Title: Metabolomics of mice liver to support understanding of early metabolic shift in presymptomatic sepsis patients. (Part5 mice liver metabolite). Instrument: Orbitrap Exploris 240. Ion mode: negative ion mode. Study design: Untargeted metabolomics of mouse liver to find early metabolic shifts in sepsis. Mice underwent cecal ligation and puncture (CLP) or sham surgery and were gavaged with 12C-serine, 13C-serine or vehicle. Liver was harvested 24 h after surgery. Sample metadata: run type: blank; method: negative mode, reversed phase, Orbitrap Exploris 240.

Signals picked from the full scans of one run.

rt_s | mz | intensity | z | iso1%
22 | 260.838 | 3.1e4 | - | -
22 | 318.799 | 2.4e4 | - | -
22 | 467.788 | 2.3e4 | - | -
22 | 253.773 | 2.3e4 | - | -
23 | 255.770 | 3.7e4 | - | -
23 | 236.759 | 3.3e4 | - | -
23 | 180.879 | 3.0e4 | - | -
24 | 332.842 | 2.7e4 | - | -
24 | 98.957 | 2.7e4 | - | -
25 | 178.880 | 7.0e4 | - | -
25 | 208.934 | 2.6e4 | - | -
25 | 161.946 | 2.2e4 | - | -
25 | 230.874 | 2.2e4 | - | -
26 | 199.936 | 7.1e4 | - | -
26 | 336.835 | 5.5e4 | - | -
26 | 187.861 | 4.2e4 | - | -
26 | 188.908 | 3.2e4 | - | -
26 | 335.838 | 2.3e4 | - | -
27 | 133.907 | 9.9e4 | - | -
31 | 543.803 | 3.1e4 | - | -
33 | 208.934 | 3.2e4 | - | -
33 | 424.805 | 2.3e4 | - | -
33 | 157.899 | 2.5e4 | - | -
38 | 100.905 | 2.3e4 | - | -
41 | 166.051 | 3.6e4 | - | -
44 | 455.759 | 3.4e4 | - | -
45 | 169.907 | 8.4e4 | - | -
47 | 195.907 | 4.2e4 | - | -
47 | 216.870 | 3.7e4 | - | -
50 | 242.887 | 6.6e4 | - | -
50 | 217.871 | 2.2e4 | - | -
52 | 252.916 | 9.1e4 | - | -
52 | 85.947 | 7.5e4 | - | -
52 | 119.908 | 4.9e4 | - | -
52 | 261.851 | 3.2e4 | - | -
52 | 203.890 | 2.9e4 | - | -
52 | 224.921 | 2.8e4 | - | -
52 | 214.893 | 2.4e4 | - | -
52 | 115.921 | 2.2e4 | - | -
53 | 248.904 | 9.7e4 | - | -
54 | 352.853 | 8.7e4 | - | -
58 | 295.882 | 3.3e4 | - | -
59 | 246.965 | 4.4e4 | - | -
59 | 469.781 | 3.0e4 | - | -
60 | 107.907 | 2.6e4 | - | -
61 | 304.914 | 9.6e4 | - | -
61 | 275.919 | 8.8e4 | - | -
61 | 303.913 | 8.2e4 | - | -
61 | 220.909 | 8.0e4 | - | -
61 | 158.908 | 5.4e4 | - | -
61 | 149.937 | 4.8e4 | - | -
61 | 466.817 | 4.5e4 | - | -
61 | 437.814 | 4.3e4 | - | -
61 | 178.949 | 4.1e4 | - | -
61 | 365.884 | 3.5e4 | - | -
61 | 228.897 | 3.4e4 | - | -
61 | 322.887 | 3.1e4 | - | -
61 | 482.812 | 2.6e4 | - | -
61 | 328.894 | 2.6e4 | - | -
61 | 450.844 | 2.5e4 | - | -
61 | 148.939 | 2.5e4 | - | -
61 | 468.817 | 2.4e4 | - | -
61 | 147.921 | 2.6e4 | - | -
61 | 136.872 | 2.4e4 | - | -
64 | 258.916 | 3.7e4 | - | -
64 | 416.847 | 2.9e4 | - | -
64 | 533.774 | 2.6e4 | - | -
64 | 521.774 | 2.4e4 | - | -
65 | 210.879 | 6.2e4 | - | -
65 | 172.830 | 5.4e4 | - | -
66 | 257.857 | 4.6e4 | - | -
66 | 255.861 | 4.0e4 | - | -
66 | 217.902 | 3.5e4 | - | -
66 | 174.829 | 2.8e4 | - | -
67 | 206.840 | 9.9e4 | - | -
67 | 230.843 | 9.7e4 | - | -
67 | 312.739 | 9.6e4 | - | -
67 | 208.837 | 9.1e4 | - | -
67 | 119.908 | 8.8e4 | - | -
67 | 167.841 | 7.7e4 | - | -
67 | 203.082 | 7.0e4 | - | -
67 | 171.879 | 6.9e4 | - | -
67 | 158.847 | 6.2e4 | - | -
67 | 200.851 | 5.9e4 | - | -
67 | 285.853 | 4.3e4 | - | -
67 | 143.865 | 4.2e4 | - | -
67 | 163.897 | 4.1e4 | - | -
67 | 201.071 | 3.3e4 | - | -
67 | 184.856 | 3.0e4 | - | -
67 | 185.845 | 2.8e4 | - | -
67 | 185.875 | 2.7e4 | - | -
67 | 324.764 | 2.7e4 | - | -
67 | 222.842 | 2.6e4 | - | -
67 | 186.853 | 2.5e4 | - | -
67 | 202.848 | 2.4e4 | - | -
67 | 145.926 | 2.4e4 | - | -
67 | 322.767 | 2.2e4 | - | -
67 | 265.851 | 9.8e4 | - | -
67 | 283.856 | 7.9e4 | - | -
67 | 157.863 | 7.8e4 | - | -
